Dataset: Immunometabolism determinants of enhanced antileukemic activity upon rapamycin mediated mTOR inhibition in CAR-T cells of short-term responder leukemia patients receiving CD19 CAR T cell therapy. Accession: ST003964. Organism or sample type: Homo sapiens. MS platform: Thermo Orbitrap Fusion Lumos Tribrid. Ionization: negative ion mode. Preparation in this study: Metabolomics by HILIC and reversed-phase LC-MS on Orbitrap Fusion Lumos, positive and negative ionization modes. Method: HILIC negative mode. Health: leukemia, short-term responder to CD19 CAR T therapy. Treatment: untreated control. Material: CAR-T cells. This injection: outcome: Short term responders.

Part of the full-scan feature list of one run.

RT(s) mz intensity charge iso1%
241 114.9206 5.1e4 - -
241 112.9810 8.8e4 - -
241 112.9820 8.6e4 - -
244 112.9892 3.0e5 - -
244 288.0092 2.7e5 - -
244 164.0498 2.2e5 - -
244 116.9323 2.0e5 - -
244 112.9883 1.8e5 - -
244 158.9459 1.7e5 - -
244 116.9309 1.1e5 - -
244 288.0291 5.2e4 - -
244 758.5364 4.9e4 - -
245 194.9059 1.1e5 - -
246 164.0369 7.7e4 - -
246 316.8902 5.8e4 - -
247 158.9314 5.8e4 - -
247 214.1448 4.5e4 - -
248 215.1288 9.2e4 - -
249 114.9205 5.7e4 - -
250 80.9652 4.9e4 - -
251 112.9900 1.3e5 - -
251 128.0354 4.4e4 - -
252 94.9950 4.6e4 - -
252 116.9337 1.4e5 - -
253 121.0139 4.5e4 - -
254 116.9244 6.0e4 - -
254 158.9314 5.8e4 - -
256 238.9129 1.6e5 - -
258 241.0015 4.2e4 - -
258 158.9467 7.6e4 - -
258 137.9912 5.2e4 - -
258 126.9050 4.4e4 - -
258 372.9721 4.1e4 - -
259 138.9876 1.9e5 - -
259 163.0183 9.0e4 - -
259 172.0979 5.9e4 - -
259 152.0434 5.1e4 - -
259 405.2681 5.1e4 - -
259 114.9205 4.7e4 - -
260 449.1503 6.7e4 - -
